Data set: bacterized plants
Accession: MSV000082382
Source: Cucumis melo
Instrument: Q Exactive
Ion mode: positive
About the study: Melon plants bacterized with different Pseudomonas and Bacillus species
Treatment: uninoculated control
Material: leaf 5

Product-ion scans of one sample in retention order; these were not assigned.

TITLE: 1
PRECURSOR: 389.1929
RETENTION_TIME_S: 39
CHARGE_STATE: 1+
mz | intensity
----- | -----
121.0285 | 673
165.0549 | 182
182.0813 | 1000

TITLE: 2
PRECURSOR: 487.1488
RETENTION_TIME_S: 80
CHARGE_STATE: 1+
mz | intensity
----- | -----
98.9755 | 163
116.9862 | 45
158.9966 | 47
219.0171 | 94
229.1483 | 23
237.0283 | 45
243.0702 | 36
249.0803 | 37
261.0800 | 206
269.0691 | 29
279.0901 | 604
297.1003 | 249
303.0899 | 378
315.1152 | 28
321.1010 | 593
339.1121 | 125
381.1226 | 29
386.3564 | 22
425.7091 | 21
441.1436 | 1000
462.1696 | 22

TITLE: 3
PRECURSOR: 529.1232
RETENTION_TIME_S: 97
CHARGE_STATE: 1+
mz | intensity
----- | -----
98.9754 | 219
110.9754 | 34
131.0005 | 39
133.0649 | 64
158.9965 | 75
161.0122 | 36
161.0955 | 33
170.9969 | 82
189.0069 | 56
201.0070 | 143
219.0181 | 1000
231.0314 | 51
237.0280 | 637
249.0452 | 37
303.0392 | 142
333.0483 | 46
351.0638 | 200
369.0862 | 211
386.3352 | 37
452.9788 | 40
483.1176 | 153
529.1226 | 275

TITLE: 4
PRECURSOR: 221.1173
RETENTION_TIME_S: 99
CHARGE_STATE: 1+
mz | intensity
----- | -----
79.0546 | 35
81.0700 | 474
83.0494 | 39
90.9769 | 47
91.0540 | 174
93.0700 | 424
95.0491 | 48
95.0854 | 35
102.0914 | 128
105.0699 | 111
107.0493 | 168
107.0856 | 42
109.0649 | 126
119.0493 | 225
119.0855 | 118
121.1003 | 32
123.0807 | 73
123.1169 | 84
133.0652 | 29
133.1013 | 169
135.1166 | 158
137.0597 | 1000
145.1009 | 91
147.1169 | 271
151.1115 | 38
157.1015 | 92
161.0961 | 98
163.1121 | 43
175.1118 | 367
179.1067 | 82
185.0992 | 79
191.1060 | 82
193.1227 | 223
203.1069 | 180
204.1027 | 37
221.1158 | 618

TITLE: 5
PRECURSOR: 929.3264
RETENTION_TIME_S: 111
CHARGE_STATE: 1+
mz | intensity
----- | -----
79.0073 | 37
91.9520 | 36
232.0710 | 59
257.9845 | 37
288.1061 | 45
317.0846 | 189
425.1426 | 1000
522.9874 | 45
527.1736 | 684
618.1974 | 44

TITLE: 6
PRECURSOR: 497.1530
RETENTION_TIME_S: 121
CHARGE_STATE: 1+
mz | intensity
----- | -----
175.0638 | 66
193.0745 | 45
217.0750 | 98
219.0177 | 212
229.0757 | 34
235.0855 | 20
237.0286 | 165
259.0855 | 64
317.1130 | 44
319.1064 | 541
337.1170 | 369
451.1486 | 1000

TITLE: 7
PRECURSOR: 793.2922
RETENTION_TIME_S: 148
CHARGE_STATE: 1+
mz | intensity
----- | -----
162.0523 | 24
179.0559 | 135
180.0631 | 229
226.1071 | 24
248.0894 | 1000
379.0910 | 39
405.1644 | 169

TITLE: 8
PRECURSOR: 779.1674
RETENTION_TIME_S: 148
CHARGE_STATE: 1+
mz | intensity
----- | -----
125.8737 | 40
147.0442 | 56
179.0557 | 60
208.0589 | 46
234.0740 | 1000
235.0779 | 209
236.0797 | 69
387.1518 | 55
391.1482 | 61
453.0792 | 250
471.0876 | 47
520.1224 | 42
539.0229 | 42
659.1356 | 49

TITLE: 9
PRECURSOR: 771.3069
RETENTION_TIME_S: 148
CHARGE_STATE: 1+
mz | intensity
----- | -----
136.0770 | 37
138.0911 | 68
166.0865 | 34
182.0817 | 312
194.0821 | 41
226.1078 | 1000
301.1170 | 41
303.1345 | 55
333.1447 | 260
415.1881 | 37
490.1618 | 39
627.5296 | 38

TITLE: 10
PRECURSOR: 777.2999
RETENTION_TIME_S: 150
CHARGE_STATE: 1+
mz | intensity
----- | -----
179.0554 | 103
230.0432 | 37
234.0739 | 1000
377.1113 | 22
389.1339 | 20
391.1459 | 124

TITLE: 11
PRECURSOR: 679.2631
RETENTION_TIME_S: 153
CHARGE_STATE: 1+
mz | intensity
----- | -----
190.0501 | 25
255.1131 | 24
259.0808 | 27
259.1073 | 342
273.1229 | 57
283.1099 | 22
301.1180 | 851
319.1288 | 1000
337.1403 | 129
343.1275 | 52
398.1414 | 27

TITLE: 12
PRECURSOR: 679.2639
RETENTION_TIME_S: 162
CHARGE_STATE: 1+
mz | intensity
----- | -----
138.0552 | 33
138.0915 | 27
149.9701 | 25
166.0868 | 30
259.1083 | 456
273.1246 | 97
301.1180 | 921
307.7477 | 25
311.1029 | 53
319.1289 | 1000
337.1404 | 106
339.1359 | 31
343.1305 | 42
357.3139 | 33
367.1276 | 192
611.2125 | 42

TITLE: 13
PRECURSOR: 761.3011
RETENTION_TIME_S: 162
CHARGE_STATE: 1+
mz | intensity
----- | -----
148.0370 | 77
162.0527 | 31
179.0554 | 1000
180.0632 | 146
222.0741 | 32
248.0894 | 719
321.1202 | 22
379.1265 | 63
380.1346 | 148
405.1639 | 96
536.1988 | 22
761.3011 | 175

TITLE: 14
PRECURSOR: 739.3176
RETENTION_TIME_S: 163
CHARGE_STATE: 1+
mz | intensity
----- | -----
136.0755 | 22
166.0866 | 24
172.0395 | 31
182.0813 | 70
194.0813 | 26
200.0914 | 22
204.0657 | 273
212.0920 | 21
226.1076 | 1000
333.1443 | 156
341.1136 | 67
351.1554 | 29
357.1449 | 29
373.1395 | 91

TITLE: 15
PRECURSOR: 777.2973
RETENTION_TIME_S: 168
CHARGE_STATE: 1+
mz | intensity
----- | -----
179.0555 | 34
234.0737 | 38
249.0606 | 38
264.0850 | 40
314.0626 | 25
329.0859 | 73
331.0693 | 21
332.0770 | 203
346.0914 | 47
347.1007 | 307
363.0961 | 41
369.1059 | 93
376.0690 | 20
378.1181 | 23
390.0818 | 81
391.0903 | 1000
407.0845 | 28
422.1078 | 93
423.1166 | 402
556.1702 | 86
557.1744 | 24
588.1948 | 441
589.2055 | 47
620.2202 | 111
713.2444 | 27
745.2686 | 84
777.2972 | 344

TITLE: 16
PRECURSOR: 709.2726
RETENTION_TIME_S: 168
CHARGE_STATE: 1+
mz | intensity
----- | -----
110.0964 | 36
120.0808 | 23
138.0913 | 81
166.0863 | 112
265.0970 | 75
283.1071 | 27
293.0919 | 87
295.1074 | 58
311.1024 | 167
313.1169 | 21
321.0869 | 80
323.1025 | 85
337.0820 | 38
338.0898 | 57
339.0979 | 1000
341.1140 | 33
355.0921 | 22
356.1001 | 35
357.1084 | 135
369.1085 | 49
371.1240 | 207
387.1184 | 25
459.1420 | 31
495.1642 | 127
504.1765 | 104
536.2028 | 118
552.1968 | 44

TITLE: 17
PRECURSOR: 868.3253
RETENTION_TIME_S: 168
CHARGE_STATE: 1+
mz | intensity
----- | -----
130.8851 | 36
136.0757 | 60
138.0760 | 53
164.0707 | 128
204.0671 | 32
263.7505 | 31
297.1476 | 45
430.1342 | 45
446.1735 | 52
461.1516 | 45
472.1498 | 43
474.1645 | 48
476.1816 | 48
490.1581 | 39
492.1728 | 55
502.1597 | 162
523.1887 | 47
531.1586 | 63
534.1926 | 46
563.1899 | 1000
564.1994 | 425
578.1771 | 139
656.2047 | 75

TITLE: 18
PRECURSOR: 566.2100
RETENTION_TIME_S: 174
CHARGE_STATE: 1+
mz | intensity
----- | -----
138.0913 | 56
145.0284 | 26
147.0440 | 95
163.0391 | 817
166.0860 | 25
181.0494 | 44
207.1381 | 39
279.0770 | 26
281.0908 | 25
295.1069 | 78
307.0805 | 43
309.0878 | 21
323.1024 | 21
325.0870 | 52
341.1133 | 211
351.0973 | 28
363.0986 | 32
368.1004 | 102
369.1082 | 1000
381.1084 | 65
387.1176 | 50
400.1270 | 21
401.1335 | 27
506.1941 | 56
516.1753 | 44
534.1872 | 619
566.2150 | 100

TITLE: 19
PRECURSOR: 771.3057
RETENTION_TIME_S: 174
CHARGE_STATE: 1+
mz | intensity
----- | -----
105.8941 | 53
114.8468 | 53
125.9357 | 59
136.0753 | 80
152.0040 | 62
166.0867 | 215
177.0556 | 116
182.0813 | 834
194.0815 | 100
204.0660 | 558
224.0914 | 506
242.1021 | 1000
303.1333 | 78
319.1299 | 128
333.1435 | 106
340.1392 | 58
349.1428 | 87
357.1453 | 85
434.6848 | 71
522.1834 | 63
582.2058 | 75

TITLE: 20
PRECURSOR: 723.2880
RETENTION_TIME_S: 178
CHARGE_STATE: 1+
mz | intensity
----- | -----
120.0813 | 42
136.0756 | 44
138.0915 | 112
166.0861 | 113
182.0811 | 53
194.0811 | 59
204.0656 | 63
212.0917 | 46
219.1132 | 68
220.0970 | 46
295.1082 | 65
309.0862 | 42
315.0975 | 117
325.1187 | 60
341.1135 | 224
347.1234 | 98
368.1010 | 194
369.1084 | 927
387.1179 | 168
400.1285 | 98
401.1347 | 1000
476.1452 | 69
506.1909 | 45
508.1690 | 38
517.1638 | 62
534.1879 | 263
538.2175 | 39
549.1876 | 67
566.2137 | 479

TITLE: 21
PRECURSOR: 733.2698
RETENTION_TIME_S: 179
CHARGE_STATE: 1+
mz | intensity
----- | -----
148.0376 | 72
179.0553 | 604
272.0891 | 150
273.0975 | 122
274.1044 | 53
299.0759 | 84
300.0838 | 145
369.1428 | 114
378.0816 | 42
379.0905 | 279
410.1080 | 65
411.1169 | 115
429.1636 | 1000
534.1472 | 21
548.1629 | 38
549.1689 | 53
550.1725 | 94
566.1749 | 125
701.2573 | 40
733.2695 | 611

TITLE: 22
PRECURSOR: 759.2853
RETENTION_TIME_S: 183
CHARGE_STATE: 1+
mz | intensity
----- | -----
179.0557 | 49
331.0694 | 106
346.0931 | 370
347.1009 | 29
349.1155 | 82
361.1163 | 348
363.0934 | 127
372.1295 | 80
378.1198 | 127
391.0890 | 34
393.1428 | 297
405.1073 | 157
407.0830 | 66
422.1084 | 79
423.1155 | 72
437.1323 | 1000
438.1393 | 67
556.1675 | 58
570.1826 | 61
571.1933 | 20
588.1934 | 59
593.1981 | 289
594.2036 | 55
602.2136 | 103
603.2173 | 118
759.2789 | 106

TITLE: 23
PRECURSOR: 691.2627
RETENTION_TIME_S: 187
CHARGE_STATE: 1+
mz | intensity
----- | -----
96.0811 | 21
104.9796 | 21
108.0809 | 47
110.0959 | 23
120.0810 | 24
122.0596 | 26
124.0762 | 26
136.0758 | 155
138.0911 | 35
150.1044 | 23
152.0710 | 31
160.0266 | 21
166.0862 | 168
172.0400 | 153
194.0813 | 206
204.0658 | 1000
212.0919 | 168
224.7539 | 22
243.1135 | 35
245.0927 | 47
259.1080 | 131
271.1086 | 203
273.1213 | 27
287.1026 | 125
299.1028 | 86
301.1176 | 176
305.1128 | 38
317.1156 | 29
319.1285 | 197
324.1103 | 97
325.1185 | 169
335.1238 | 181
357.1446 | 580
524.2029 | 28
534.1881 | 138

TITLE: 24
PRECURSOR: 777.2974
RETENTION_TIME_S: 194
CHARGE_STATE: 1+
mz | intensity
----- | -----
179.0547 | 39
283.0460 | 134
288.0838 | 96
298.0688 | 197
298.0979 | 22
302.0995 | 345
313.0723 | 27
314.0636 | 263
315.0706 | 48
329.0872 | 393
330.0968 | 67
341.1129 | 178
393.0699 | 181
408.0932 | 30
409.0985 | 34
423.1180 | 37
425.0957 | 1000
439.1097 | 79
440.1200 | 170
441.1261 | 129
455.1418 | 34
459.1758 | 206
574.1782 | 227
596.1848 | 308
606.2066 | 671
611.2010 | 23
620.2206 | 114
621.2307 | 389
745.2639 | 43
777.2939 | 522

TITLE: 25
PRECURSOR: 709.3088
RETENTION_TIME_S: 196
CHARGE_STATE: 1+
mz | intensity
----- | -----
108.0808 | 23
150.0914 | 34
152.0706 | 190
166.0862 | 69
172.0394 | 43
182.0812 | 199
194.0812 | 1000
200.0915 | 24
204.0657 | 310
212.0918 | 936
250.1069 | 22
259.1078 | 39
283.1074 | 37
301.1181 | 135
309.1230 | 70
315.1338 | 50
319.1286 | 100
327.1342 | 22
333.1444 | 85
341.1501 | 51
351.1548 | 28

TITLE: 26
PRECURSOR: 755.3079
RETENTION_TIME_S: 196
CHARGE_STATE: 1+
mz | intensity
----- | -----
109.0647 | 143
110.0681 | 31
111.0805 | 33
127.0386 | 37
136.0760 | 50
150.0917 | 45
182.1175 | 32
194.0808 | 41
257.9667 | 31
275.0787 | 99
276.0869 | 51
280.1184 | 186
287.1015 | 247
301.1176 | 99
305.1131 | 275
306.0976 | 193
325.0807 | 31
327.1317 | 52
355.1301 | 55
381.1097 | 31
385.1048 | 199
387.1552 | 172
401.1364 | 29
417.1291 | 924
432.1533 | 84
433.1598 | 30
480.2831 | 46
498.2950 | 32
502.1600 | 31
508.1653 | 34
534.1857 | 53
540.3000 | 39
558.3156 | 36
566.2122 | 458
598.2396 | 1000
641.2201 | 30

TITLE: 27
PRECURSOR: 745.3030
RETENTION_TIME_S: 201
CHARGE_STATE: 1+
mz | intensity
----- | -----
92.0895 | 30
148.0364 | 70
179.0553 | 1000
180.0635 | 173
209.2317 | 28
222.0750 | 30
248.0890 | 720
302.0674 | 34
302.0995 | 159
314.0639 | 348
327.0949 | 67
329.0875 | 439
342.3429 | 36
353.1599 | 112
364.1401 | 60
393.1666 | 38
419.1212 | 238
542.1523 | 289
557.1785 | 61
574.1795 | 998
588.1973 | 482
589.2037 | 203
685.3543 | 281

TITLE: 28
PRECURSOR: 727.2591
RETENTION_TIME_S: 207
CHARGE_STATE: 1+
mz | intensity
----- | -----
150.0916 | 57
172.0734 | 210
179.0552 | 94
331.0687 | 176
332.0767 | 126
345.0857 | 61
346.0928 | 82
347.1006 | 171
363.0957 | 67
377.1123 | 49
390.0823 | 83
391.0899 | 269
407.0797 | 40
419.0841 | 49
421.1007 | 260
422.1063 | 56
423.1163 | 90
450.1425 | 47
452.1590 | 95
463.1479 | 49
479.1470 | 39
480.1532 | 619
482.1670 | 44
494.1742 | 44
495.1781 | 180
496.1875 | 97
512.1794 | 182
524.1426 | 271
538.1535 | 43
539.1661 | 579
540.1743 | 95
556.1693 | 415
570.1849 | 650
571.1923 | 506
572.2014 | 84
727.2588 | 1000

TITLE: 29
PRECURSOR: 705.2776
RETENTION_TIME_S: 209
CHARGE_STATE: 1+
mz | intensity
----- | -----
150.0914 | 173
367.0940 | 56
369.1085 | 49
399.1183 | 54
427.1593 | 48
440.1583 | 32
442.1802 | 65
458.1693 | 26
471.1525 | 31
472.1877 | 72
486.1668 | 129
488.1827 | 55
499.1494 | 40
516.1765 | 502
517.1826 | 43
531.1765 | 146
548.2028 | 1000

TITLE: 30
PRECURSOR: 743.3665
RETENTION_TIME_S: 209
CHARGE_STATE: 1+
mz | intensity
----- | -----
119.0860 | 52
173.0954 | 46
174.1364 | 51
175.1489 | 156
176.1526 | 46
179.0563 | 44
351.0920 | 42
351.1418 | 66
384.9628 | 37
442.2115 | 40
546.3990 | 46
553.4477 | 44
683.3418 | 1000
743.3740 | 318

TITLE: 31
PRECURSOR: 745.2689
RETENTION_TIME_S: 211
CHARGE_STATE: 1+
mz | intensity
----- | -----
150.0905 | 44
161.8468 | 39
172.0730 | 77
179.0546 | 55
283.0455 | 53
302.0995 | 78
309.0827 | 76
314.0629 | 270
329.0870 | 421
391.0915 | 54
425.1020 | 48
542.1498 | 89
574.1795 | 1000
588.1948 | 241
589.2005 | 228
597.3023 | 74
635.6921 | 50
641.2885 | 68
701.3199 | 55
745.2763 | 559

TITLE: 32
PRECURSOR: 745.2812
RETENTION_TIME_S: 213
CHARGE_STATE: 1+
mz | intensity
----- | -----
94.0435 | 21
172.0737 | 92
173.0960 | 26
179.0542 | 68
215.1054 | 24
248.0892 | 38
283.0453 | 35
302.0987 | 44
309.0841 | 81
314.0639 | 162
329.0870 | 265
391.0823 | 23
393.0698 | 32
405.1029 | 34
435.1591 | 27
459.1703 | 30
542.1532 | 179
542.2449 | 63
555.8262 | 23
562.1799 | 45
574.0891 | 35
574.1798 | 830
588.1948 | 213
589.2052 | 197
597.3027 | 237
641.2958 | 142
685.3568 | 160
701.3156 | 288
745.2877 | 1000

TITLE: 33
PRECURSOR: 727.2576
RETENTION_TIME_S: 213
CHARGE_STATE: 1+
mz | intensity
----- | -----
136.8711 | 39
166.0865 | 42
305.0883 | 62
317.0895 | 199
324.2973 | 42
331.0670 | 314
332.0756 | 146
339.0973 | 62
346.0923 | 280
347.1003 | 144
363.0948 | 245
364.1024 | 63
378.1198 | 92
390.0825 | 843
391.0896 | 302
407.0832 | 268
408.0894 | 48
421.1013 | 59
422.1083 | 1000
423.1147 | 289
480.1535 | 162
482.1725 | 126
525.8010 | 39
541.1849 | 73
544.1686 | 998
556.1658 | 76
573.2100 | 197
603.4821 | 42
727.2494 | 120

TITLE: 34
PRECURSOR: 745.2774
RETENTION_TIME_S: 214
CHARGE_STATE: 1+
mz | intensity
----- | -----
100.9295 | 32
150.0912 | 33
172.0734 | 121
179.0559 | 108
231.0533 | 32
248.0900 | 61
302.0997 | 65
309.0832 | 37
314.0634 | 323
329.0866 | 248
353.4161 | 28
391.0898 | 46
393.0698 | 40
405.1105 | 37
459.1714 | 41
542.1552 | 196
542.2354 | 81
562.1834 | 121
574.1797 | 1000
588.1955 | 349
589.2050 | 252
597.3013 | 155
641.2906 | 50
685.3574 | 155
701.3116 | 173
745.2763 | 886

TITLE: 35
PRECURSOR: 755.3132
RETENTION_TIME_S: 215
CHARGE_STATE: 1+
mz | intensity
----- | -----
152.0707 | 191
182.0811 | 481
188.1070 | 64
194.0813 | 1000
212.0917 | 834
243.1131 | 232
259.1079 | 83
267.1127 | 217
271.1086 | 90
271.1436 | 195
295.1080 | 487
296.1143 | 84
297.1233 | 154
299.1378 | 207
301.1186 | 299
303.1359 | 60
317.1149 | 78
319.1288 | 493
323.1011 | 447
324.1091 | 73
325.1176 | 546
327.1352 | 304
329.1493 | 198
331.1280 | 76
333.1441 | 81
335.1231 | 176
341.1147 | 56
355.1285 | 695
357.1448 | 642
387.1535 | 173
389.1695 | 139
492.1760 | 89
518.1938 | 78
550.2177 | 166
568.2244 | 54
582.2439 | 96

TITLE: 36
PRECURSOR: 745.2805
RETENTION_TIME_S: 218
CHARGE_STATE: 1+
mz | intensity
----- | -----
127.0390 | 26
192.8472 | 23
215.1073 | 29
275.1262 | 26
329.0883 | 83
351.1462 | 23
356.0045 | 26
390.0829 | 30
391.1721 | 28
397.8217 | 25
409.1819 | 34
439.0839 | 80
525.1876 | 75
527.2249 | 46
541.2410 | 24
542.2485 | 92
557.2111 | 84
574.1758 | 122
578.1751 | 77
588.1772 | 34
597.3041 | 298
641.2949 | 191
685.3552 | 1000
701.3109 | 292
745.2809 | 633

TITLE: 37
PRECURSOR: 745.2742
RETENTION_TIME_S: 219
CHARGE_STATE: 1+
mz | intensity
----- | -----
127.0391 | 22
209.9121 | 23
215.1067 | 23
233.1176 | 22
332.9737 | 24
353.1572 | 35
353.3345 | 21
391.1727 | 30
400.0277 | 22
409.1795 | 25
439.0832 | 100
457.0933 | 24
469.3977 | 24
527.2261 | 47
542.2487 | 66
574.1753 | 122
578.1772 | 25
588.1699 | 35
597.3051 | 211
641.2914 | 141
685.3558 | 1000
701.3194 | 158
729.5738 | 24
745.2789 | 404

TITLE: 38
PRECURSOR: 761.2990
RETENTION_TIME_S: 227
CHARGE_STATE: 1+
mz | intensity
----- | -----
80.0450 | 22
102.8694 | 25
254.7621 | 26
317.0905 | 43
329.0880 | 95
332.0773 | 115
347.1011 | 183
369.1062 | 120
391.0901 | 1000
423.1176 | 390
455.0332 | 26
541.0250 | 27
572.1994 | 305
573.2114 | 39
580.2305 | 29
604.2292 | 38
618.1542 | 27
729.2791 | 57
761.2961 | 350

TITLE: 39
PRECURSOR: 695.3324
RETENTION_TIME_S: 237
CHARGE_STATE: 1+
mz | intensity
----- | -----
156.8131 | 37
329.0887 | 153
467.1887 | 146
469.2036 | 211
482.1671 | 229
541.1814 | 158
553.2661 | 38
558.1851 | 38
573.2069 | 134
695.3226 | 1000

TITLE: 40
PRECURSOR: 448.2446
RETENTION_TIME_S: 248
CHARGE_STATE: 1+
mz | intensity
----- | -----
148.0756 | 29
172.0392 | 59
202.0498 | 114
204.0657 | 476
234.0762 | 1000
279.1139 | 23
311.1388 | 114
339.1342 | 518
371.1605 | 234
